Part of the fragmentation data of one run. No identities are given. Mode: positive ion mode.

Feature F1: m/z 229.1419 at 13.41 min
Peak m/z | 119.9776 | 145.9586 | 147.0951 | 147.9502 | 148.0827 | 163.9685 | 182.0940 | 186.9987 | 189.1145 | 195.1005 | 212.0899 | 229.1415
I(rel) | 116 | 25 | 31 | 45 | 40 | 45 | 33 | 33 | 31 | 28 | 50 | 1000

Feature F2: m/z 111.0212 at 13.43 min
Peak m/z | 79.9983 | 88.0059 | 97.0133 | 100.0118
I(rel) | 703 | 537 | 518 | 1000

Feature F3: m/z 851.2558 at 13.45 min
Peak m/z | 223.0663 | 225.0449 | 281.0496 | 282.0516 | 285.0117 | 297.0779 | 299.0593 | 300.0568 | 355.0696 | 359.0252 | 371.1020 | 429.0898 | 445.1165 | 446.1182
I(rel) | 302 | 492 | 341 | 287 | 330 | 350 | 503 | 307 | 1000 | 266 | 998 | 524 | 415 | 406

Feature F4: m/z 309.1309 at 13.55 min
Peak m/z | 140.9017 | 184.8920 | 197.1480 | 205.1165 | 263.1230 | 268.2869 | 269.8701 | 270.2782 | 286.0176 | 309.1307
I(rel) | 165 | 68 | 97 | 86 | 61 | 108 | 125 | 100 | 57 | 1000

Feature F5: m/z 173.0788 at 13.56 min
Peak m/z | 130.0578 | 133.9251 | 169.9466 | 173.0788
I(rel) | 132 | 59 | 78 | 1000

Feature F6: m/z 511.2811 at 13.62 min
Peak m/z | 142.9388 | 144.9423 | 160.9499 | 170.9256 | 321.8111 | 371.1902 | 395.8505 | 480.8728 | 485.8197 | 493.4320
I(rel) | 1000 | 104 | 59 | 67 | 44 | 41 | 43 | 41 | 47 | 49

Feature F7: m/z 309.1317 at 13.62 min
Peak m/z | 83.0847 | 109.1006 | 111.1213 | 140.1475 | 193.1802 | 268.9693 | 287.9117 | 293.2331 | 309.1314
I(rel) | 82 | 71 | 46 | 121 | 96 | 106 | 50 | 67 | 1000

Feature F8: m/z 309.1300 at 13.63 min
Peak m/z | 80.9478 | 82.9394 | 90.9758 | 107.9646 | 181.0821 | 244.2122 | 262.1570 | 294.0830 | 309.1277
I(rel) | 167 | 60 | 107 | 67 | 107 | 80 | 97 | 93 | 1000

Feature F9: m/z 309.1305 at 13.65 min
Peak m/z | 80.9536 | 82.9450 | 83.0850 | 90.9793 | 140.9047 | 158.9663 | 162.9947 | 179.1385 | 179.1750 | 225.1092 | 270.2710 | 304.6739 | 307.1903 | 309.1329
I(rel) | 155 | 41 | 84 | 52 | 38 | 49 | 43 | 62 | 82 | 54 | 57 | 46 | 109 | 1000

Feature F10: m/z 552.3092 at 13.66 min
Peak m/z | 97.1033 | 142.9391 | 267.2715 | 503.8138 | 505.5049 | 509.3313 | 510.9637 | 511.2863 | 511.4169 | 512.2799 | 513.2880 | 529.2956 | 538.5148 | 550.6448
I(rel) | 43 | 1000 | 46 | 47 | 103 | 50 | 50 | 907 | 43 | 301 | 58 | 102 | 44 | 115

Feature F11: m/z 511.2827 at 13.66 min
Peak m/z | 142.9382 | 144.9343 | 160.9516 | 511.2810
I(rel) | 1000 | 66 | 64 | 314

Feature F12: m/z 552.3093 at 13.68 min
Peak m/z | 142.9380 | 160.9503 | 253.9200 | 325.2225 | 511.2821 | 512.2846 | 513.2836 | 520.7843 | 529.2914 | 536.4894 | 550.6315
I(rel) | 998 | 83 | 51 | 42 | 1000 | 148 | 124 | 41 | 116 | 49 | 78

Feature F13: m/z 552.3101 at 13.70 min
Peak m/z | 142.9387 | 144.9322 | 511.2847 | 512.2874 | 513.2794 | 529.2914 | 550.6389
I(rel) | 935 | 48 | 1000 | 241 | 74 | 60 | 51

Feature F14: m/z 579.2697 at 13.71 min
Peak m/z | 142.9379 | 164.9209 | 166.9204 | 207.2009 | 210.9271 | 531.5153 | 576.4954 | 577.3818 | 579.2679
I(rel) | 94 | 1000 | 42 | 41 | 109 | 61 | 48 | 87 | 43

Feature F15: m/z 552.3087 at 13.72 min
Peak m/z | 142.9387 | 511.2842 | 512.2819 | 513.2904 | 529.2908
I(rel) | 1000 | 901 | 252 | 52 | 58

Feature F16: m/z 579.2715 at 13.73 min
Peak m/z | 90.9782 | 142.9411 | 164.9200 | 166.9152 | 210.9260 | 370.3729 | 531.5063 | 576.3640 | 577.3521 | 579.2635
I(rel) | 75 | 251 | 1000 | 46 | 180 | 57 | 50 | 57 | 77 | 232

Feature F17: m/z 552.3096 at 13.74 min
Peak m/z | 142.9388 | 160.9484 | 511.2829 | 512.2863 | 513.2996 | 529.2885 | 550.6400
I(rel) | 1000 | 82 | 859 | 252 | 64 | 104 | 51

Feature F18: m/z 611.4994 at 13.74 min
Peak m/z | 164.9227 | 200.8951 | 263.1577 | 299.3099 | 369.3501 | 370.2360 | 569.2136 | 569.2447 | 571.2402 | 608.4252 | 609.3318 | 609.4287 | 609.4872 | 611.5004
I(rel) | 322 | 119 | 120 | 52 | 46 | 147 | 53 | 78 | 46 | 311 | 49 | 112 | 100 | 1000

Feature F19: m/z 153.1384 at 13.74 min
Peak m/z | 136.0909 | 153.1382
I(rel) | 86 | 1000

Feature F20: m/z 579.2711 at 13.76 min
Peak m/z | 142.9396 | 164.9203 | 210.9271 | 212.9225 | 314.3353 | 511.2807 | 531.5290 | 579.2706
I(rel) | 122 | 1000 | 125 | 80 | 41 | 88 | 46 | 212

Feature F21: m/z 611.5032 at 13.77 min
Peak m/z | 164.9222 | 200.8979 | 289.2990 | 310.3135 | 423.3920 | 512.4044 | 569.2443 | 570.2440 | 608.4190 | 608.5181 | 609.3300 | 609.4239 | 609.4759 | 611.4991
I(rel) | 422 | 301 | 61 | 107 | 63 | 83 | 167 | 75 | 835 | 90 | 178 | 885 | 165 | 1000

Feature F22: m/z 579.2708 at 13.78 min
Peak m/z | 142.9406 | 164.9208 | 210.9266
I(rel) | 146 | 1000 | 128

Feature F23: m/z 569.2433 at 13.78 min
Peak m/z | 164.9209 | 200.8974 | 202.8916 | 326.2672 | 566.4247 | 567.4686
I(rel) | 1000 | 205 | 53 | 46 | 41 | 157

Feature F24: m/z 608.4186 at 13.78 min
Peak m/z | 158.0147 | 164.9217 | 200.8938 | 269.2343 | 299.3028 | 303.2363 | 309.3259 | 471.3692 | 551.8028 | 569.2339 | 570.2417 | 605.4345 | 605.5355 | 608.4228
I(rel) | 62 | 203 | 251 | 65 | 88 | 74 | 85 | 71 | 67 | 124 | 120 | 90 | 92 | 1000

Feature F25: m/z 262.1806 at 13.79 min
Peak m/z | 126.9683 | 147.0851 | 160.0515 | 161.0986 | 164.0861 | 173.1092 | 175.1133 | 175.9996 | 194.0113 | 215.1315 | 219.0827 | 238.8777 | 259.9500 | 262.1824
I(rel) | 61 | 109 | 70 | 93 | 96 | 70 | 73 | 109 | 61 | 115 | 54 | 54 | 54 | 1000

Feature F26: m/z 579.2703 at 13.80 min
Peak m/z | 142.9371 | 164.9214 | 210.9261 | 240.2683 | 455.2295 | 511.2917 | 579.2650
I(rel) | 205 | 1000 | 135 | 41 | 45 | 100 | 165

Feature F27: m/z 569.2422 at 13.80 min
Peak m/z | 142.9412 | 164.9218 | 200.8965 | 202.8946 | 282.2773 | 552.0851 | 567.4789
I(rel) | 90 | 1000 | 191 | 134 | 63 | 46 | 63

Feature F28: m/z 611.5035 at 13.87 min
Peak m/z | 97.1032 | 142.9427 | 164.9221 | 200.8916 | 224.8755 | 226.8745 | 263.1627 | 511.4220 | 517.4921 | 546.4927 | 569.2415 | 577.4525 | 608.4649 | 611.4989
I(rel) | 35 | 34 | 216 | 53 | 33 | 34 | 78 | 40 | 34 | 34 | 128 | 58 | 60 | 1000

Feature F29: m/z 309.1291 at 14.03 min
Peak m/z | 80.9483 | 138.9114 | 142.8997 | 184.8895 | 193.0802 | 202.9021 | 248.8413 | 271.1026 | 297.2057 | 307.1413 | 307.1859 | 309.1300
I(rel) | 232 | 67 | 76 | 204 | 61 | 67 | 43 | 67 | 52 | 43 | 116 | 1000

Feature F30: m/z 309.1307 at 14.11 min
Peak m/z | 80.9491 | 82.9498 | 90.9761 | 138.9067 | 158.9635 | 181.0903 | 184.8860 | 240.9110 | 240.9650 | 242.9982 | 243.9445 | 307.1834 | 307.2609 | 309.1299
I(rel) | 84 | 186 | 65 | 99 | 129 | 65 | 129 | 87 | 91 | 65 | 84 | 84 | 106 | 1000

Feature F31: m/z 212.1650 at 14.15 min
Peak m/z | 82.9441 | 130.0883 | 170.1921 | 212.1632
I(rel) | 180 | 1000 | 102 | 857

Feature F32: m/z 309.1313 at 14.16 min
Peak m/z | 86.0966 | 90.9763 | 112.0738 | 140.9052 | 142.8993 | 181.9528 | 231.0435 | 242.8456 | 250.1450 | 272.8803 | 307.1531 | 307.3110 | 309.1349
I(rel) | 75 | 78 | 42 | 63 | 66 | 63 | 69 | 63 | 60 | 84 | 60 | 66 | 1000

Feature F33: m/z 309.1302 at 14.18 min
Peak m/z | 80.9486 | 82.9473 | 90.9764 | 95.0085 | 98.9848 | 124.0840 | 125.0170 | 129.0873 | 191.9020 | 242.0673 | 249.0842 | 249.1084 | 262.8719 | 309.1322
I(rel) | 55 | 72 | 82 | 41 | 96 | 69 | 107 | 93 | 230 | 69 | 86 | 41 | 72 | 1000

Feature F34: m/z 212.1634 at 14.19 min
Peak m/z | 82.9467 | 83.0882 | 130.0862 | 142.0480 | 152.0802 | 170.1841 | 195.1263 | 197.1113
I(rel) | 391 | 150 | 1000 | 217 | 208 | 391 | 200 | 183

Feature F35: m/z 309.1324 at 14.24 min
Peak m/z | 82.9451 | 90.9811 | 98.9894 | 140.9064 | 181.0800 | 184.8860 | 189.0045 | 192.8993 | 196.9070 | 243.1224 | 252.8834 | 261.9503 | 276.9529 | 309.1299
I(rel) | 73 | 89 | 78 | 62 | 84 | 103 | 73 | 81 | 59 | 68 | 65 | 65 | 95 | 1000

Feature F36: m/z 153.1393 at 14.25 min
Peak m/z | 133.9780 | 153.1377
I(rel) | 52 | 1000

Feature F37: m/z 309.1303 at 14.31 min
Peak m/z | 80.9469 | 170.9648 | 179.1271 | 263.9023 | 266.2797 | 273.2558 | 309.1329
I(rel) | 67 | 111 | 82 | 163 | 77 | 149 | 1000

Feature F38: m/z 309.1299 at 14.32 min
Peak m/z | 90.9778 | 189.1166 | 190.0164 | 191.0248 | 205.0831 | 222.0179 | 226.9505 | 227.0296 | 232.9541 | 242.8566 | 248.9116 | 260.9063 | 309.1276
I(rel) | 121 | 30 | 63 | 50 | 53 | 53 | 45 | 40 | 48 | 116 | 63 | 63 | 1000

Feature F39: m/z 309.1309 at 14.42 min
Peak m/z | 80.9514 | 90.9774 | 107.9705 | 163.1512 | 169.1616 | 173.0140 | 184.8895 | 201.0262 | 226.9509 | 240.9494 | 243.1191 | 243.9292 | 255.7447 | 309.1295
I(rel) | 71 | 63 | 52 | 87 | 52 | 76 | 49 | 63 | 63 | 55 | 63 | 63 | 90 | 1000

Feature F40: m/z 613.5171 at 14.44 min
Peak m/z | 149.0428 | 153.0880 | 207.0164 | 217.0843 | 223.1204 | 224.1353 | 261.0010 | 279.2085 | 548.4925 | 559.5193 | 611.3897 | 611.5133 | 611.9002 | 613.5172
I(rel) | 39 | 41 | 39 | 41 | 74 | 42 | 38 | 42 | 42 | 47 | 112 | 115 | 45 | 1000

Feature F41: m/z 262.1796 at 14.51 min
Peak m/z | 130.9167 | 133.0596 | 170.9913 | 187.1437 | 189.0910 | 201.1370 | 204.1486 | 206.8935 | 219.1605 | 234.9007 | 243.8945 | 262.1793
I(rel) | 67 | 58 | 72 | 34 | 67 | 40 | 54 | 52 | 54 | 43 | 45 | 1000

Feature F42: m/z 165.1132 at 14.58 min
Peak m/z | 80.9446 | 82.0571 | 83.0616 | 122.9413 | 124.0876 | 125.0849 | 135.0683 | 147.0894 | 148.0923 | 149.0809 | 165.1119
I(rel) | 97 | 46 | 244 | 84 | 328 | 454 | 101 | 50 | 206 | 206 | 1000

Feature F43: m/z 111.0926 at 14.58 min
Peak m/z | 97.0107 | 98.0024 | 111.0921
I(rel) | 160 | 99 | 1000

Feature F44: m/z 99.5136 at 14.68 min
Peak m/z | 79.0008 | 84.9985 | 87.0079 | 88.0058 | 89.0037 | 96.0095 | 97.0109 | 98.0106
I(rel) | 77 | 45 | 45 | 433 | 67 | 42 | 1000 | 59

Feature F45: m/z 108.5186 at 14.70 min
Peak m/z | 78.0006 | 86.0082 | 87.0059 | 89.0378 | 90.9934 | 91.1141 | 96.0106 | 97.0143 | 98.0153 | 98.9515 | 99.9512 | 105.0126
I(rel) | 150 | 115 | 1000 | 175 | 154 | 81 | 295 | 427 | 944 | 77 | 111 | 137

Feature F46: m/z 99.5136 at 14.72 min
Peak m/z | 78.0016 | 79.0012 | 87.0057 | 88.0057 | 89.0033 | 96.0103 | 97.0106 | 98.0086
I(rel) | 116 | 66 | 490 | 434 | 96 | 277 | 1000 | 194

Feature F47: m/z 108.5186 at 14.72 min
Peak m/z | 78.0040 | 79.0024 | 81.9997 | 86.0065 | 87.0055 | 95.0033 | 96.0097 | 97.0861 | 97.9327 | 98.0143 | 99.0156 | 100.0251 | 104.0381 | 107.0145
I(rel) | 108 | 90 | 77 | 195 | 1000 | 136 | 542 | 99 | 87 | 424 | 102 | 77 | 96 | 93

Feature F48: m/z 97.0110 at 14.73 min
Peak m/z | 77.0052 | 87.0053 | 88.0055
I(rel) | 106 | 1000 | 147

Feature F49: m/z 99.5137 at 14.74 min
Peak m/z | 74.9379 | 78.0013 | 79.0009 | 82.9982 | 83.9975 | 87.0049 | 88.0051 | 88.0242 | 92.9532 | 96.0099 | 97.0111 | 98.0055
I(rel) | 47 | 263 | 281 | 53 | 153 | 1000 | 607 | 100 | 63 | 485 | 772 | 94

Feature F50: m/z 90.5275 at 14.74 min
Peak m/z | 78.0005 | 79.0002 | 79.0199 | 87.0057 | 88.0057 | 88.0240
I(rel) | 135 | 45 | 55 | 1000 | 368 | 49

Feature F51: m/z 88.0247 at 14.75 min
Peak m/z | 78.0011 | 83.0008 | 84.9479 | 85.0079 | 86.0098
I(rel) | 590 | 149 | 80 | 170 | 1000

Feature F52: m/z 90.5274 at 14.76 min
Peak m/z | 78.0013 | 87.0057 | 88.0057 | 88.0244
I(rel) | 144 | 1000 | 74 | 52

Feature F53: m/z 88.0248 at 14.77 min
Peak m/z | 77.0039 | 78.0000 | 82.0003 | 82.9971 | 86.0080
I(rel) | 280 | 699 | 191 | 235 | 1000

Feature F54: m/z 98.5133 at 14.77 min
Peak m/z | 78.0011 | 86.0105 | 87.0058 | 88.0061 | 90.9475 | 96.0106 | 97.0101
I(rel) | 107 | 105 | 1000 | 78 | 62 | 646 | 205

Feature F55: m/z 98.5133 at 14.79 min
Peak m/z | 78.0010 | 86.0091 | 87.0055 | 88.0051 | 89.0016 | 90.9509 | 95.0129 | 96.0105 | 97.0110
I(rel) | 111 | 128 | 1000 | 58 | 40 | 52 | 50 | 554 | 130

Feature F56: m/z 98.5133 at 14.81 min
Peak m/z | 78.0013 | 86.0100 | 87.0056 | 88.0052 | 95.0130 | 96.0108 | 97.0098
I(rel) | 133 | 46 | 1000 | 91 | 41 | 558 | 81

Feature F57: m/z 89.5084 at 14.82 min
Peak m/z | 78.0005 | 86.0076 | 87.0056
I(rel) | 114 | 118 | 1000

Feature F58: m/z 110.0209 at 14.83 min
Peak m/z | 78.0008 | 86.0086 | 87.0055 | 95.0134 | 96.0105 | 98.0156 | 99.0139 | 99.9490
I(rel) | 160 | 68 | 1000 | 42 | 377 | 89 | 313 | 48

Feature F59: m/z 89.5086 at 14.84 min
Peak m/z | 78.0007 | 86.0080 | 87.0056
I(rel) | 125 | 100 | 1000

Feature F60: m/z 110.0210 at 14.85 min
Peak m/z | 78.0005 | 86.0081 | 87.0057 | 95.0136 | 96.0106 | 98.0151 | 99.0142 | 99.9482
I(rel) | 207 | 94 | 1000 | 47 | 449 | 54 | 384 | 53

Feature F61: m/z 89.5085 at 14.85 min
Peak m/z | 78.0004 | 86.0083 | 87.0055
I(rel) | 160 | 69 | 1000

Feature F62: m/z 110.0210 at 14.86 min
Peak m/z | 78.0007 | 82.9986 | 86.0084 | 87.0058 | 96.0108 | 98.0160 | 99.0143 | 99.9497 | 110.0210
I(rel) | 197 | 40 | 94 | 1000 | 462 | 50 | 390 | 43 | 47

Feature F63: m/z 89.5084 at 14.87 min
Peak m/z | 78.0007 | 86.0083 | 87.0056
I(rel) | 166 | 92 | 1000

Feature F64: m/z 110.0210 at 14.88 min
Peak m/z | 78.0010 | 86.0079 | 87.0057 | 95.0136 | 96.0111 | 98.0152 | 99.0143 | 99.9484
I(rel) | 192 | 82 | 1000 | 42 | 438 | 48 | 353 | 48

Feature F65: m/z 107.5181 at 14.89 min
Peak m/z | 77.0039 | 84.0159 | 86.0081 | 86.9060 | 87.0080 | 93.0202 | 95.0153 | 97.9566
I(rel) | 298 | 524 | 1000 | 153 | 573 | 258 | 339 | 137

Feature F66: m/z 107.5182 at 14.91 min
Peak m/z | 84.0165 | 86.0084 | 86.0292 | 93.0217 | 94.9466 | 95.0137 | 96.0090 | 97.9474 | 97.9941 | 98.9735
I(rel) | 223 | 1000 | 108 | 592 | 159 | 637 | 439 | 115 | 178 | 134

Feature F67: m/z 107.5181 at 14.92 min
Peak m/z | 79.0553 | 86.0075 | 87.0088 | 93.0236 | 95.0151 | 96.0105 | 97.9570 | 98.0123
I(rel) | 107 | 1000 | 218 | 204 | 347 | 156 | 116 | 129

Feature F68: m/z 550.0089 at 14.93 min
Peak m/z | 115.9602 | 133.9711 | 525.9948 | 526.9944 | 527.4932 | 538.5013
I(rel) | 170 | 65 | 62 | 1000 | 210 | 97

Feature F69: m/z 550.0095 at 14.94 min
Peak m/z | 115.9592 | 133.9699 | 525.9924 | 526.9939 | 527.4941 | 527.9904 | 538.4982
I(rel) | 253 | 155 | 46 | 1000 | 220 | 69 | 79

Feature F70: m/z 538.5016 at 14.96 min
Peak m/z | 262.8014 | 288.9279 | 329.1755 | 332.8080 | 343.3658 | 375.2930 | 395.9775 | 398.9249 | 493.1223 | 497.1323 | 509.9995 | 513.1408 | 516.1187 | 519.0074
I(rel) | 177 | 209 | 146 | 217 | 193 | 169 | 150 | 146 | 169 | 217 | 1000 | 169 | 177 | 819

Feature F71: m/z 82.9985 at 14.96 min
Peak m/z | 78.0011 | 79.0175 | 82.9976
I(rel) | 1000 | 224 | 306

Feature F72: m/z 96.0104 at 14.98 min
Peak m/z | 77.0046 | 78.0001 | 81.9399 | 86.0069 | 87.0060 | 90.9508 | 90.9923 | 94.0668 | 96.0122
I(rel) | 108 | 228 | 77 | 272 | 1000 | 200 | 43 | 61 | 228

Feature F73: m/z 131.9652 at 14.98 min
Peak m/z | 79.0020 | 86.0969 | 87.0048 | 89.9446 | 90.9041 | 90.9496 | 96.0067 | 98.0131 | 100.9468 | 104.0117 | 105.0092 | 108.9619 | 113.9645 | 115.9650
I(rel) | 96 | 252 | 164 | 111 | 354 | 409 | 96 | 107 | 96 | 85 | 87 | 177 | 1000 | 164

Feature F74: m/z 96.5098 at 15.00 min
Peak m/z | 77.0030 | 78.0002 | 81.9400 | 86.0092 | 87.0061 | 90.9490 | 93.0030
I(rel) | 107 | 195 | 124 | 244 | 1000 | 457 | 52

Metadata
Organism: Mus musculus
Instrument: maXis
Preparation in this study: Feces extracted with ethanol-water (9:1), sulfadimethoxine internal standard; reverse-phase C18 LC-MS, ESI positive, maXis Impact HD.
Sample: genotype: wild type; treatment: high-fat diet; material: feces; method: reverse phase C18, ESI positive, maXis Impact HD; antibiotics: none; extract: ethanol-water (9:1); time: 11 months; health: NASH, obesity, HCC; strain: C57Bl/6
Data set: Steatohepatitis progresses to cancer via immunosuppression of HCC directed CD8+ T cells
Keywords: Steatohepatitis, cancer, immunosuppression, NASH, NAFLD, HCC
Repository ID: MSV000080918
